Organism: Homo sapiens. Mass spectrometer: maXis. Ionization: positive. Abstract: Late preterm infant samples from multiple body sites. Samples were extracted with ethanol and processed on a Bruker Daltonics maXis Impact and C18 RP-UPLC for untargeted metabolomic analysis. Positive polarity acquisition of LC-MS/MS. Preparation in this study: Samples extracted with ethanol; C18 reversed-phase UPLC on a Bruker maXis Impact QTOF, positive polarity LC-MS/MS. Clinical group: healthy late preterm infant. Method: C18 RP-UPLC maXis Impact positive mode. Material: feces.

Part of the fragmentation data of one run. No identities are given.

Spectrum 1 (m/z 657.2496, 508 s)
657.2497=100|655.4083=9|655.4446=8|133.0874=6|337.1068=5
338.1142=5|163.0778=5|339.1160=5|340.1215=4|653.8842=4

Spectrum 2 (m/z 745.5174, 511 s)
745.5162=100|743.4936=6|743.4221=5|337.1108=5|309.2867=4
184.0742=4|365.1357=4|743.5552=3

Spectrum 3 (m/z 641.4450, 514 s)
641.4449=100|337.1079=6|325.2032=5|175.1343=3|639.4305=3
233.1749=2|117.0940=2|639.3904=2|326.2051=2|133.0882=2

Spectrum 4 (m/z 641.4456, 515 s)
641.4450=100|117.0928=4|325.2029=3|337.1085=3|175.1346=2
447.2965=2|389.2542=2|639.4282=1|505.3447=1|186.1269=1

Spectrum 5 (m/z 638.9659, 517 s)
337.1085=100|325.2022=99|117.0915=80|175.1359=76|389.2577=60
563.3876=48|621.4348=47|505.3391=47|447.2942=46|157.1053=38

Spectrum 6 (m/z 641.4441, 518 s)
641.4436=100|447.2952=2|325.2050=2|117.0943=2|175.1349=2
337.1102=2|389.2519=2|303.1478=1|505.3471=1|621.4268=1

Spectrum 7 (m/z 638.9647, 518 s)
117.0925=100|337.1104=82|325.2030=77|175.1364=64|186.1245=56
233.1777=55|447.2978=54|389.2519=49|505.3452=43|563.3813=41

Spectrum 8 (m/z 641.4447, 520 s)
641.4441=100|325.2024=4|337.1087=3|117.0939=2|389.2528=2
447.2961=2|175.1344=2|563.3865=2|505.3425=1|621.4304=1

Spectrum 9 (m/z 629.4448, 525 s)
115.0770=100|387.2412=27|445.2784=22|626.4222=17|627.4496=15
311.1852=12|503.3221=12|329.1988=12|626.9244=11|173.1189=9

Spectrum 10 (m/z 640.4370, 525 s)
640.4366=100|325.2032=9|115.0778=6|337.1047=5|503.3233=2
387.2429=2|590.8841=2|637.4302=2|637.5110=2|338.1146=2

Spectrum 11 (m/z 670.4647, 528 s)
670.4658=100|117.0933=4|175.1342=4|447.2994=2|233.1794=2
667.5143=2|389.2557=2|365.1361=1|563.3898=1|215.1472=1

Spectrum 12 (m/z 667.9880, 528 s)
117.0934=100|175.1356=74|447.2966=66|389.2526=59|233.1796=57
505.3429=52|563.3884=46|365.1400=38|186.1259=35|621.4193=34

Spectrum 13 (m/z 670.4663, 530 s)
670.4656=100|117.0924=3|175.1353=2|447.2989=2|563.3874=2
389.2577=2|621.4249=2|233.1781=2|186.1279=1|157.1023=1

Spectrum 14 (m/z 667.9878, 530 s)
117.0934=100|175.1360=88|447.2964=88|389.2574=56|505.3422=49
563.3824=47|233.1783=35|157.1054=35|313.2029=32|390.2587=31

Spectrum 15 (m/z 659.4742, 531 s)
117.0929=100|389.2545=78|505.3409=69|447.2993=60|175.1341=51
621.4252=41|563.3853=37|331.2133=33|233.1761=29|313.2029=29

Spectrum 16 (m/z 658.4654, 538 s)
655.4410=100|655.9408=57|115.0777=54|656.4496=33|387.2399=17
311.1819=14|445.2909=12|117.0926=11|656.9460=11|305.1588=8

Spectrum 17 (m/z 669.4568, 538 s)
669.4557=100|115.0760=6|667.4425=5|667.0903=5|365.1396=4
325.1997=3|667.5242=3|143.1080=2|175.1355=2|401.3481=2

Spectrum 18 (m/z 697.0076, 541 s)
175.1359=100|117.0925=89|447.2983=79|563.3829=76|505.3382=67
389.2561=67|157.1057=44|233.1774=41|621.4268=40|186.1266=32

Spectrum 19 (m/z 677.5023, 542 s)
365.1398=100|337.1078=48|366.1449=18|117.0924=15|175.1345=12
157.1241=9|338.1104=8|108.0880=8|87.0462=7|233.1757=6

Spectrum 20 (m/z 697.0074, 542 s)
117.0932=100|505.3392=78|175.1345=77|447.2941=69|389.2545=61
563.3873=50|157.1047=44|679.4703=43|186.1273=38|621.4227=37

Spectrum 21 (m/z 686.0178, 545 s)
117.0925=100|447.2984=93|505.3397=85|389.2551=75|175.1346=66
115.0770=50|563.3807=49|621.4267=44|233.1777=43|679.4662=42

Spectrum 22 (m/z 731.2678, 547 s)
731.2661=100|728.5114=27|729.0113=25|729.5127=18|184.0741=17
699.4891=9|729.3562=5|337.1091=5

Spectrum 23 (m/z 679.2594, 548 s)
365.1400=100|337.1089=49|366.1442=22|677.4562=17|338.1102=9
117.0921=3|115.0776=3|157.1250=3|175.1359=3|367.1434=2

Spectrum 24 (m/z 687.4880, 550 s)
684.4602=100|684.9656=83|115.0766=52|685.4664=44|445.2811=14
685.9691=13|387.2408=10|117.0928=10|231.1632=7|175.1369=7

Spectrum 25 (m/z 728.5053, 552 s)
728.5073=100|117.0931=4|447.2980=3|389.2547=3|505.3372=3
175.1351=3|724.9766=3|725.4714=2|679.4674=2|563.3798=2

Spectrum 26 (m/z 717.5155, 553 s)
117.0928=100|389.2546=75|175.1351=70|447.2980=69|505.3385=60
563.3838=52|621.4247=42|233.1763=37|331.2119=36|679.4667=32

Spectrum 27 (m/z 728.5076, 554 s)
728.5067=100|505.3399=4|117.0929=3|563.3812=3|447.2988=3
175.1360=2|389.2553=2|621.4282=2|724.9768=2|157.1067=2

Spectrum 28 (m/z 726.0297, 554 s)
175.1351=100|117.0929=92|505.3412=88|447.2989=87|389.2573=84
724.4766=84|563.3810=71|621.4286=65|233.1784=60|679.4705=49

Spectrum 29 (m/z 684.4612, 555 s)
684.4607=100|680.9493=11|681.4501=8|367.1455=5|366.1367=4
339.1163=3|87.0465=3|681.9619=3|365.1429=3|337.1089=2

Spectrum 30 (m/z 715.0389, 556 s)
117.0927=100|447.2963=93|175.1351=81|505.3403=70|389.2539=68
621.4249=62|563.3827=60|679.4703=49|233.1772=36|115.0780=35

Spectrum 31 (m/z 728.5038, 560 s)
728.5049=100|570.4799=4|115.0770=4|505.3376=3|621.4255=3
337.1102=3|725.4002=2|726.4948=2|313.2018=2|117.0926=2

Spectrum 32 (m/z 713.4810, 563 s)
713.4821=100|115.0769=7|87.0454=4|475.2959=3|447.2972=3
417.2489=2|203.1264=2|262.2570=2|505.3409=2|690.4781=2

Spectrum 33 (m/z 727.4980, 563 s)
727.4987=100|568.5002=12|724.4058=9|115.0773=9|725.8340=8
157.1051=7|725.4088=5|725.5079=5|389.2543=5|550.4959=4

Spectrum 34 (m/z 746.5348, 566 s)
117.0925=100|447.2967=79|505.3399=67|389.2548=60|175.1350=55
563.3805=45|621.4248=43|679.4645=37|233.1773=34|157.1061=33

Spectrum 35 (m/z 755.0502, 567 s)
117.0925=100|447.2971=98|563.3809=96|389.2556=94|175.1346=88
505.3385=78|621.4251=71|186.1258=62|157.1055=59|737.5048=47

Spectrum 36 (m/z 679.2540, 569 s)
365.1382=100|337.1078=46|366.1432=23|338.1107=10|677.4603=5
367.1455=3|184.0749=3

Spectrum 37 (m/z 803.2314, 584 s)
803.2291=100|496.3295=13|438.2948=11|409.2704=9|795.5509=9
505.3371=8|467.3127=8|525.3550=8|117.0926=8|175.1349=8

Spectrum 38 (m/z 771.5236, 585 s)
771.5244=100|117.0923=11|115.0766=10|175.1351=8|447.2967=7
389.2538=7|679.4639=6|621.4260=6|563.3816=5|87.0458=5

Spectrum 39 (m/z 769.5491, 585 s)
115.0761=100|87.0448=83|99.0822=80|175.1346=77|117.0919=76
447.2949=70|748.5212=67|186.1276=65|563.3799=64|337.1049=59

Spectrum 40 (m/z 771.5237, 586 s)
771.5240=100|87.0464=5|117.0932=5|115.0765=4|679.4667=4
175.1354=3|563.3851=3|447.3013=3|200.1238=3|389.2520=3

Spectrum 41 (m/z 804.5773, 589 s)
802.8961=100|175.1342=39|117.0925=32|505.3404=30|447.2965=29
389.2547=28|563.3816=27|621.4221=22|679.4647=21|233.1772=18

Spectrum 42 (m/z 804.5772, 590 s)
802.8956=100|447.2962=50|117.0927=49|505.3387=47|621.4247=42
175.1344=41|563.3822=40|389.2538=39|679.4639=33|233.1760=29

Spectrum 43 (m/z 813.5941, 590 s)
447.2981=100|505.3379=99|563.3816=94|679.4641=94|117.0924=91
621.4240=90|175.1340=84|389.2536=80|186.1260=55|737.5067=54

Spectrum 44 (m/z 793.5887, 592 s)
117.0923=100|175.1349=90|108.0870=58|157.1242=52|233.1762=48
115.0765=46|137.1083=36|87.0460=33|99.0812=31|447.2982=21

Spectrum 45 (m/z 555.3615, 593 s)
264.2706=100|552.0440=33|249.0629=28|174.0736=17|365.1450=17
282.2792=16|209.0352=15|307.1037=15|505.3360=15|247.0471=14

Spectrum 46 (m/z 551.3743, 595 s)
551.3788=100|264.2717=22|337.1034=10|174.0742=10|191.0208=10
365.1409=9|505.3399=8|209.0349=8|249.0558=8|282.2813=7

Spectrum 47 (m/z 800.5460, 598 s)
800.5454=100|117.0923=15|175.1335=12|505.3378=11|389.2527=10
447.2992=10|563.3824=10|737.5060=10|621.4213=9|679.4696=8

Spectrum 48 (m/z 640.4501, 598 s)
640.4513=100|337.1106=4|325.1945=3|173.1571=3|115.1140=2
117.0944=2

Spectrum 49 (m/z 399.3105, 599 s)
399.3126=100|133.9761=11|115.9658=10|117.9614=7|223.1043=5

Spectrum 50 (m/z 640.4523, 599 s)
640.4491=100|337.1115=8|325.2007=7|173.1573=4

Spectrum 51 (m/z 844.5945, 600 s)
844.5889=100|679.4630=5|621.4209=5|505.3351=4|389.2528=4
186.1240=4|175.1357=4|117.0926=4|447.2928=4|737.5096=3

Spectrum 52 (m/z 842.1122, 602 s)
117.0922=100|505.3378=84|563.3783=79|621.4214=74|175.1349=74
447.2939=72|186.1257=71|679.4631=66|389.2561=58|233.1764=56

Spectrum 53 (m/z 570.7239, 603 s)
570.7242=100|174.0743=9|568.4930=6|563.3735=5|203.0935=4
247.0485=4|249.0660=4|232.1150=3|307.1084=3|389.2513=3

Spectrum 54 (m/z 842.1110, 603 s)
117.0917=100|505.3375=88|447.2971=85|621.4216=78|563.3777=74
186.1269=66|679.4676=66|175.1342=65|389.2525=64|157.1236=54

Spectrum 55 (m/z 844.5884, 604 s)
844.5891=100|621.4220=5|563.3779=5|447.2971=5|505.3358=5
117.0917=4|389.2532=4|737.5082=4|186.1249=4|679.4647=3

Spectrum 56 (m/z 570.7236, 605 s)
570.7228=100|174.0735=9|249.0649=8|203.0937=5|563.3799=5
209.0325=5|505.3457=5|365.1465=5|423.1930=4|155.0806=4

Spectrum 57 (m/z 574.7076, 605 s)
571.3924=100|571.7251=53|572.0588=33|174.0737=29|571.0534=23
365.1450=22|249.0607=21|447.2921=19|203.0936=19|563.3876=19

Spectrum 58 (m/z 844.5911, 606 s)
844.5887=100|447.2947=5|563.3823=5|505.3363=5|679.4653=5
621.4247=5|117.0917=4|389.2511=4|175.1351=4|737.5072=4

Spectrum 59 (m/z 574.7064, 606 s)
571.3894=100|571.7273=55|249.0645=38|563.3781=24|247.0481=22
174.0730=20|365.1491=17|307.1011=16|251.0612=16|505.3385=16

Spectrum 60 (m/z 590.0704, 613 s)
590.0704=100|389.2532=4|155.0795=4|174.0725=4|563.3771=4
447.2962=3|157.1226=3|261.1377=3|365.1494=3|177.1294=2

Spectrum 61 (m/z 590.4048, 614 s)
590.4051=100|447.2992=6|563.3772=4|249.0633=4|505.3367=4
232.1147=4|389.2546=3|174.0721=3|203.0948=3|261.1384=3

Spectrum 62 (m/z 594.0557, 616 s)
590.7396=100|591.0778=57|590.4069=34|174.0729=15|591.4052=14
249.0644=14|563.3802=13|209.0316=10|203.0932=10|307.1033=9

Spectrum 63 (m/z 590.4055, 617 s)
590.4039=100|447.2926=5|174.0741=5|505.3375=4|563.3793=4
117.0931=3|389.2511=3|203.0967=3|232.1170=3|209.0311=2

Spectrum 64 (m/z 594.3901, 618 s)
591.0737=100|590.7388=47|591.4078=45|174.0731=34|563.3813=31
249.0618=23|505.3348=22|365.1466=19|247.0478=18|209.0346=18

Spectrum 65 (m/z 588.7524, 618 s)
447.2948=100|232.1151=76|174.0726=73|505.3387=72|563.3749=70
389.2537=58|558.0198=58|155.0789=49|117.0918=49|313.2024=46

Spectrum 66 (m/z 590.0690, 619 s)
590.0705=100|447.2946=4|249.0633=4|203.0934=4|563.3798=4
505.3390=3|389.2528=3|174.0741=3|365.1491=3|117.0911=3

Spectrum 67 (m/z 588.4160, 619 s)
447.2933=100|389.2531=96|203.0946=80|558.0186=80|174.0735=77
505.3387=68|232.1165=65|563.3819=61|467.3113=56|313.1997=52

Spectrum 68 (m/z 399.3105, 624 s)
399.3104=100|396.4227=16|115.9637=13|397.4273=9|144.1377=7

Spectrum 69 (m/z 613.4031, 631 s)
610.0815=100|610.3481=73|174.0732=65|249.0633=56|610.4216=49
609.7571=48|203.0950=42|505.3359=40|232.1142=38|563.3763=36

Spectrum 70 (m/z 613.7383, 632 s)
610.4192=100|174.0732=57|249.0629=50|505.3352=49|610.0893=48
307.1046=42|563.3750=41|203.0944=41|209.0317=39|610.7529=37

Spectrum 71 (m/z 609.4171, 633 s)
609.4168=100|447.2933=7|232.1157=6|203.0950=6|174.0726=6
563.3815=6|249.0636=5|389.2523=5|505.3383=5|204.0910=4

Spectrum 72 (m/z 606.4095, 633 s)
447.2931=100|505.3344=74|389.2510=69|174.0726=62|563.3779=58
467.3116=46|409.2703=46|232.1153=44|117.0918=42|438.2921=40

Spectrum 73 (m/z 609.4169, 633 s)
609.4165=100|447.2955=7|174.0732=6|389.2542=6|505.3341=6
563.3818=5|203.0936=5|232.1155=4|249.0652=4|371.2437=3

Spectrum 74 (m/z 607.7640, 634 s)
447.2982=100|505.3370=71|174.0732=64|117.0906=64|563.3792=61
380.2498=58|389.2517=53|409.2680=48|232.1154=47|438.2916=47

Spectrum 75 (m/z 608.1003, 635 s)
505.3372=100|447.2945=87|389.2557=81|563.3768=81|203.0944=79
117.0919=76|467.3131=64|174.0725=64|313.1978=63|175.1334=53

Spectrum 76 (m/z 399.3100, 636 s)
399.3106=100|115.9652=13|116.9721=9|151.9830=8|117.9625=7
133.9766=7|149.9863=5

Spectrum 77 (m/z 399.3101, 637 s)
399.3103=100|116.9724=12|115.9643=11|163.0758=8|117.9620=6
133.9744=6|397.2924=5

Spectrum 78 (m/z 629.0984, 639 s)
629.0995=100|389.2545=6|621.4241=6|447.2972=5|467.3152=5
505.3394=5|438.2897=5|175.1349=4|371.2443=4|117.0921=4

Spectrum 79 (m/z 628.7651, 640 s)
628.7640=100|447.2920=6|505.3386=6|621.4237=5|563.3772=5
389.2510=5|409.2675=4|117.0921=4|203.0954=4|438.2918=4

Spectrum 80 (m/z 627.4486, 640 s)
624.0367=100|447.2948=30|625.0400=21|505.3350=20|409.2693=20
389.2536=20|438.2892=20|563.3782=19|621.4276=18|467.3105=14

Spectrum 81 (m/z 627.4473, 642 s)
624.0377=100|447.2937=37|621.4218=36|389.2509=34|505.3361=32
117.0911=31|563.3842=28|438.2908=28|409.2681=25|174.0727=21

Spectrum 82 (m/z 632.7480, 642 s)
629.4333=100|629.7678=65|629.0985=59|630.1047=22|174.0730=10
249.0622=8|203.0942=7|563.3765=7|247.0487=6|365.1470=6

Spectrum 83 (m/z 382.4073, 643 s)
382.4059=100|102.0909=11

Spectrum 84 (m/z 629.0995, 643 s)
629.0991=100|447.2964=7|621.4191=6|389.2522=6|563.3800=6
505.3369=5|467.3133=4|117.0922=4|409.2683=3|380.2502=3

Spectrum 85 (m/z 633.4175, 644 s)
629.7697=100|630.1044=82|621.4214=47|249.0641=44|174.0741=41
630.4396=39|232.1172=36|307.1042=36|563.3805=34|505.3426=34

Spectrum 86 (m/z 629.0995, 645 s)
629.0994=100|447.2946=7|621.4220=7|563.3782=6|389.2540=6
505.3353=6|409.2689=4|380.2483=4|438.2899=3|117.0919=3

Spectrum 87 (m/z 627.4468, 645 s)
624.0370=100|621.4227=74|447.2932=71|389.2525=64|505.3368=59
563.3778=47|409.2701=46|438.2926=43|467.3115=38|117.0924=38

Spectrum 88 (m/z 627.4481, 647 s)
624.0372=100|505.3381=64|447.2944=61|563.3796=53|621.4214=53
389.2530=53|409.2685=43|380.2487=34|117.0923=34|438.2907=32

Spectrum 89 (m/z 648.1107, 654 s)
648.1115=100|337.1079=13|447.2943=8|505.3348=7|621.4225=7
563.3792=6|389.2540=6|438.2913=5|117.0919=4|467.3072=4

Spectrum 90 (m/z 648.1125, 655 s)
648.1124=100|337.1068=9|447.2955=8|389.2529=7|621.4222=7
505.3388=7|563.3794=6|438.2891=5|117.0924=4|467.3125=4

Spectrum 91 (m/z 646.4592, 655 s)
447.2941=100|505.3371=96|563.3777=86|467.3106=78|389.2524=77
621.4229=76|438.2887=67|409.2690=67|117.0917=65|496.3317=50

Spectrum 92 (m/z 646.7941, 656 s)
447.2945=100|389.2527=87|505.3354=84|621.4214=79|563.3814=73
117.0917=67|438.2895=64|467.3112=60|409.2696=54|496.3324=52

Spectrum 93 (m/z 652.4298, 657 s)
648.7809=100|649.1145=100|337.1052=52|649.4489=50|648.4457=18
649.7814=15|174.0733=11|338.1080=10|621.4189=9|563.3790=9

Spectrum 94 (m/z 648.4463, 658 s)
648.4465=100|621.4213=7|447.2951=6|505.3353=6|563.3770=5
389.2520=5|438.2899=5|337.1064=4|467.3124=4|117.0918=4

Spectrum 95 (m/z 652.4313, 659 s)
649.1165=100|648.7807=89|649.4493=46|337.1057=33|648.4446=20
232.1139=13|649.7891=12|249.0633=10|174.0731=10|563.3748=9

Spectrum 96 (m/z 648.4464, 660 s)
648.4462=100|447.2930=8|621.4214=6|389.2534=6|505.3362=5
563.3781=5|438.2906=5|409.2682=4|117.0915=4|337.1039=4

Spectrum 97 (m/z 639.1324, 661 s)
447.2952=100|409.2699=85|467.3132=75|389.2531=67|438.2922=67
117.0928=63|505.3359=61|380.2485=54|175.1335=47|496.3313=46

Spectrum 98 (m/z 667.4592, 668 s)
667.4577=100|409.2685=9|447.2927=7|505.3393=6|438.2917=6
117.0926=6|621.4166=5|175.1324=5|467.3116=5|563.3780=4

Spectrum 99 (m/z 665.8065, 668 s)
447.2935=100|563.3806=93|409.2726=90|621.4295=80|467.3106=75
438.2885=64|117.0918=62|505.3386=57|175.1335=56|503.3190=56

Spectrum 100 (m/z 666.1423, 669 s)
409.2669=100|389.2504=98|505.3385=96|447.2960=96|621.4202=81
175.1343=80|438.2907=71|496.3294=62|186.1259=61|117.0921=59
